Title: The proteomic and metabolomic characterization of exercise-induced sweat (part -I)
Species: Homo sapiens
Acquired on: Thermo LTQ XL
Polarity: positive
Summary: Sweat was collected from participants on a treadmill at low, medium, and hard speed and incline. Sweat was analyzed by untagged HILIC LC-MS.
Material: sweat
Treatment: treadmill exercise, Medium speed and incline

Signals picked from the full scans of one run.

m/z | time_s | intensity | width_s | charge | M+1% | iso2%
124.087 | 984 | 1.3e5 | 10 | - | - | -
409.150 | 987 | 1.0e5 | 2 | - | - | -
83.060 | 989 | 1.2e5 | 2 | - | - | -
72.080 | 990 | 9.3e4 | 2 | - | - | -
83.060 | 993 | 1.1e5 | 3 | - | - | -
83.060 | 999 | 8.9e4 | 2 | - | - | -
86.096 | 1001 | 1.3e5 | 3 | - | - | -
83.060 | 1002 | 1.2e5 | 1 | - | - | -
186.871 | 1005 | 1.3e5 | 1 | - | - | -
87.092 | 1006 | 1.0e5 | 1 | - | - | -
83.060 | 1006 | 1.3e5 | 1 | - | - | -
86.096 | 1009 | 1.1e5 | 2 | - | - | -
186.846 | 1009 | 8.5e4 | 1 | - | - | -
186.882 | 1010 | 1.3e5 | 2 | - | - | -
87.092 | 1011 | 9.5e4 | 2 | - | - | -
86.096 | 1012 | 9.3e4 | 3 | - | - | -
195.122 | 1013 | 1.2e5 | 1 | - | - | -
72.080 | 1013 | 9.2e4 | 1 | - | - | -
195.123 | 1015 | 1.2e5 | 1 | - | - | -
73.076 | 1016 | 9.3e4 | 1 | - | - | -
83.060 | 1017 | 9.5e4 | 2 | - | - | -
124.087 | 1019 | 1.3e5 | 9 | - | - | -
83.060 | 1022 | 1.1e5 | 2 | - | - | -
86.096 | 1023 | 1.3e5 | 8 | - | - | -
124.087 | 1023 | 1.2e5 | 6 | - | - | -
83.060 | 1024 | 7.9e4 | 1 | - | - | -
73.076 | 1026 | 9.6e4 | 4 | - | - | -
195.123 | 1028 | 1.1e5 | 2 | - | - | -
86.096 | 1032 | 7.7e4 | 1 | - | - | -
87.092 | 1033 | 1.1e5 | 1 | - | - | -
73.076 | 1033 | 1.1e5 | 3 | - | - | -
86.096 | 1033 | 1.2e5 | 1 | - | - | -
186.868 | 1035 | 1.3e5 | 1 | - | - | -
73.076 | 1041 | 1.1e5 | 3 | - | - | -
86.096 | 1042 | 8.3e4 | 1 | - | - | -
186.884 | 1044 | 1.2e5 | 1 | - | - | -
186.866 | 1045 | 1.2e5 | 2 | - | - | -
195.123 | 1047 | 1.3e5 | 10 | - | - | -
86.096 | 1049 | 1.2e5 | 4 | - | - | -
86.096 | 1054 | 1.3e5 | 3 | - | - | -
72.081 | 1055 | 1.0e5 | 3 | - | - | -
195.122 | 1056 | 1.3e5 | 4 | - | - | -
87.091 | 1061 | 9.6e4 | 2 | - | - | -
124.086 | 1062 | 1.3e5 | 4 | - | - | -
217.104 | 1064 | 1.2e5 | 2 | - | - | -
86.096 | 1064 | 1.2e5 | 3 | - | - | -
74.060 | 1065 | 1.3e5 | 13 | - | - | -
217.104 | 1068 | 1.0e5 | 2 | - | - | -
87.092 | 1069 | 1.0e5 | 2 | - | - | -
73.076 | 1073 | 1.1e5 | 2 | - | - | -
217.103 | 1075 | 1.3e5 | 3 | - | - | -
83.060 | 1075 | 1.0e5 | 1 | - | - | -
195.123 | 1075 | 8.7e4 | 2 | - | - | -
87.092 | 1075 | 1.0e5 | 3 | - | - | -
83.060 | 1079 | 1.0e5 | 1 | - | - | -
73.076 | 1079 | 1.0e5 | 1 | - | - | -
86.096 | 1079 | 9.6e4 | 3 | - | - | -
195.122 | 1081 | 1.1e5 | 5 | - | - | -
74.060 | 1082 | 1.4e5 | 12 | - | - | -
217.104 | 1086 | 1.1e5 | 3 | - | - | -
186.856 | 1086 | 1.1e5 | 2 | - | - | -
195.122 | 1086 | 1.2e5 | 3 | - | - | -
73.076 | 1086 | 9.5e4 | 1 | - | - | -
87.092 | 1090 | 1.2e5 | 2 | - | - | -
217.104 | 1091 | 1.1e5 | 2 | - | - | -
83.060 | 1091 | 9.0e4 | 2 | - | - | -
186.861 | 1092 | 1.3e5 | 2 | - | - | -
217.104 | 1095 | 1.3e5 | 2 | - | - | -
86.096 | 1098 | 1.2e5 | 4 | - | - | -
90.055 | 1101 | 1.1e5 | 2 | - | - | -
124.086 | 1102 | 1.3e5 | 2 | - | - | -
195.123 | 1102 | 1.1e5 | 2 | - | - | -
70.065 | 1102 | 9.6e4 | 1 | - | - | -
217.104 | 1106 | 1.0e5 | 2 | - | - | -
87.092 | 1108 | 9.2e4 | 1 | - | - | -
86.096 | 1109 | 1.1e5 | 1 | - | - | -
87.091 | 1111 | 1.2e5 | 2 | - | - | -
186.886 | 1113 | 1.3e5 | 4 | - | - | -
87.092 | 1117 | 1.2e5 | 3 | - | - | -
72.080 | 1117 | 1.1e5 | 1 | - | - | -
195.122 | 1119 | 1.3e5 | 7 | - | - | -
195.122 | 1121 | 1.2e5 | 2 | - | - | -
72.081 | 1123 | 9.5e4 | 1 | - | - | -
75.100 | 1123 | 8.9e4 | 3 | - | - | -
90.055 | 1127 | 1.1e5 | 4 | - | - | -
86.096 | 1128 | 9.8e4 | 3 | - | - | -
74.060 | 1129 | 1.3e5 | 6 | - | - | -
195.123 | 1131 | 1.2e5 | 2 | - | - | -
86.096 | 1131 | 1.2e5 | 3 | - | - | -
73.076 | 1131 | 1.0e5 | 1 | - | - | -
73.076 | 1133 | 9.0e4 | 3 | - | - | -
86.096 | 1138 | 1.2e5 | 2 | - | - | -
87.091 | 1142 | 1.2e5 | 7 | - | - | -
75.100 | 1142 | 1.0e5 | 2 | - | - | -
195.123 | 1143 | 1.3e5 | 6 | - | - | -
186.887 | 1144 | 1.3e5 | 2 | - | - | -
73.076 | 1144 | 1.0e5 | 2 | - | - | -
217.105 | 1144 | 1.1e5 | 3 | - | - | -
186.860 | 1146 | 1.1e5 | 2 | - | - | -
195.122 | 1146 | 1.3e5 | 3 | - | - | -
124.086 | 1149 | 1.1e5 | 4 | - | - | -
217.105 | 1151 | 1.2e5 | 2 | - | - | -
86.096 | 1151 | 1.2e5 | 3 | - | - | -
124.087 | 1153 | 1.3e5 | 7 | - | - | -
90.055 | 1156 | 1.3e5 | 2 | - | - | -
409.152 | 1157 | 1.2e5 | 1 | - | - | -
90.055 | 1159 | 1.3e5 | 4 | - | - | -
75.099 | 1159 | 1.1e5 | 2 | - | - | -
195.122 | 1159 | 9.7e4 | 4 | - | - | -
186.892 | 1160 | 1.2e5 | 1 | - | - | -
73.076 | 1162 | 1.1e5 | 2 | - | - | -
87.092 | 1164 | 1.1e5 | 3 | - | - | -
72.081 | 1164 | 1.1e5 | 2 | - | - | -
195.123 | 1164 | 1.2e5 | 3 | - | - | -
73.076 | 1165 | 1.0e5 | 1 | - | - | -
83.060 | 1168 | 9.3e4 | 1 | - | - | -
90.055 | 1169 | 1.3e5 | 1 | - | - | -
195.122 | 1170 | 1.1e5 | 1 | - | - | -
87.091 | 1173 | 1.2e5 | 10 | - | - | -
72.080 | 1174 | 9.1e4 | 3 | - | - | -
86.096 | 1174 | 1.1e5 | 2 | - | - | -
186.858 | 1175 | 1.0e5 | 1 | - | - | -
124.087 | 1176 | 1.2e5 | 3 | - | - | -
186.861 | 1179 | 1.2e5 | 1 | - | - | -
86.096 | 1180 | 1.2e5 | 2 | - | - | -
217.104 | 1180 | 1.3e5 | 3 | - | - | -
90.055 | 1181 | 1.3e5 | 6 | - | - | -
86.096 | 1184 | 1.2e5 | 3 | - | - | -
87.091 | 1186 | 1.3e5 | 5 | - | - | -
195.123 | 1188 | 1.0e5 | 1 | - | - | -
124.087 | 1190 | 1.3e5 | 9 | - | - | -
86.096 | 1190 | 1.0e5 | 2 | - | - | -
87.092 | 1190 | 9.7e4 | 4 | - | - | -
195.123 | 1193 | 1.2e5 | 7 | - | - | -
83.060 | 1193 | 7.3e4 | 1 | - | - | -
83.061 | 1196 | 8.2e4 | 1 | - | - | -
73.076 | 1197 | 9.6e4 | 1 | - | - | -
72.081 | 1199 | 9.9e4 | 1 | - | - | -
86.096 | 1199 | 1.0e5 | 5 | - | - | -
186.887 | 1199 | 1.1e5 | 1 | - | - | -
87.091 | 1201 | 1.3e5 | 1 | - | - | -
186.855 | 1201 | 1.3e5 | 1 | - | - | -
83.060 | 1205 | 1.0e5 | 1 | - | - | -
195.123 | 1205 | 1.1e5 | 3 | - | - | -
83.060 | 1208 | 8.6e4 | 1 | - | - | -
87.091 | 1208 | 1.1e5 | 1 | - | - | -
90.055 | 1209 | 1.3e5 | 6 | - | - | -
86.096 | 1210 | 1.3e5 | 6 | - | - | -
195.121 | 1210 | 1.0e5 | 2 | - | - | -
87.091 | 1211 | 1.3e5 | 2 | - | - | -
73.076 | 1211 | 1.0e5 | 3 | - | - | -
195.123 | 1213 | 9.4e4 | 3 | - | - | -
217.104 | 1214 | 1.1e5 | 2 | - | - | -
87.091 | 1217 | 9.6e4 | 1 | - | - | -
217.103 | 1220 | 1.2e5 | 1 | - | - | -
87.092 | 1220 | 1.2e5 | 1 | - | - | -
186.852 | 1221 | 1.3e5 | 2 | - | - | -
409.148 | 1223 | 1.3e5 | 1 | - | - | -
90.055 | 1227 | 1.3e5 | 11 | - | - | -
186.888 | 1231 | 1.3e5 | 2 | - | - | -
73.076 | 1231 | 8.9e4 | 2 | - | - | -
86.096 | 1233 | 1.1e5 | 2 | - | - | -
195.122 | 1234 | 1.4e5 | 3 | - | - | -
124.086 | 1234 | 1.3e5 | 8 | - | - | -
87.091 | 1235 | 1.3e5 | 1 | - | - | -
90.055 | 1237 | 1.1e5 | 2 | - | - | -
186.867 | 1238 | 1.2e5 | 2 | - | - | -
86.096 | 1238 | 9.9e4 | 4 | - | - | -
90.055 | 1240 | 1.2e5 | 4 | - | - | -
73.076 | 1241 | 1.1e5 | 1 | - | - | -
73.076 | 1244 | 8.6e4 | 1 | - | - | -
217.104 | 1244 | 1.2e5 | 1 | - | - | -
195.123 | 1246 | 1.1e5 | 3 | - | - | -
90.055 | 1247 | 1.2e5 | 2 | - | - | -
90.055 | 1249 | 1.2e5 | 5 | - | - | -
195.123 | 1249 | 1.1e5 | 1 | - | - | -
217.105 | 1250 | 1.3e5 | 1 | - | - | -
186.891 | 1250 | 1.3e5 | 1 | - | - | -
195.122 | 1252 | 1.2e5 | 2 | - | - | -
195.123 | 1254 | 1.3e5 | 2 | - | - | -
86.096 | 1255 | 9.9e4 | 1 | - | - | -
83.060 | 1257 | 9.1e4 | 2 | - | - | -
195.122 | 1258 | 1.2e5 | 3 | - | - | -
217.104 | 1258 | 1.3e5 | 4 | - | - | -
86.096 | 1260 | 9.9e4 | 3 | - | - | -
409.151 | 1261 | 9.7e4 | 1 | - | - | -
195.122 | 1264 | 9.1e4 | 1 | - | - | -
217.104 | 1265 | 1.2e5 | 1 | - | - | -
87.092 | 1265 | 9.7e4 | 2 | - | - | -
73.076 | 1266 | 9.4e4 | 1 | - | - | -
90.055 | 1269 | 1.2e5 | 10 | - | - | -
86.096 | 1269 | 9.7e4 | 5 | - | - | -
124.087 | 1270 | 1.3e5 | 25 | - | - | -
186.878 | 1270 | 1.2e5 | 1 | - | - | -
195.122 | 1272 | 1.0e5 | 1 | - | - | -
195.123 | 1275 | 1.3e5 | 2 | - | - | -
87.091 | 1275 | 1.2e5 | 6 | - | - | -
186.873 | 1275 | 1.3e5 | 2 | - | - | -
73.076 | 1276 | 8.5e4 | 1 | - | - | -
195.122 | 1278 | 1.3e5 | 2 | - | - | -
90.055 | 1281 | 1.2e5 | 3 | - | - | -
87.091 | 1281 | 1.2e5 | 1 | - | - | -
186.890 | 1282 | 1.2e5 | 2 | - | - | -
87.091 | 1283 | 1.1e5 | 1 | - | - | -
72.081 | 1284 | 1.1e5 | 3 | - | - | -
87.092 | 1286 | 1.3e5 | 2 | - | - | -
124.087 | 1288 | 1.3e5 | 2 | - | - | -
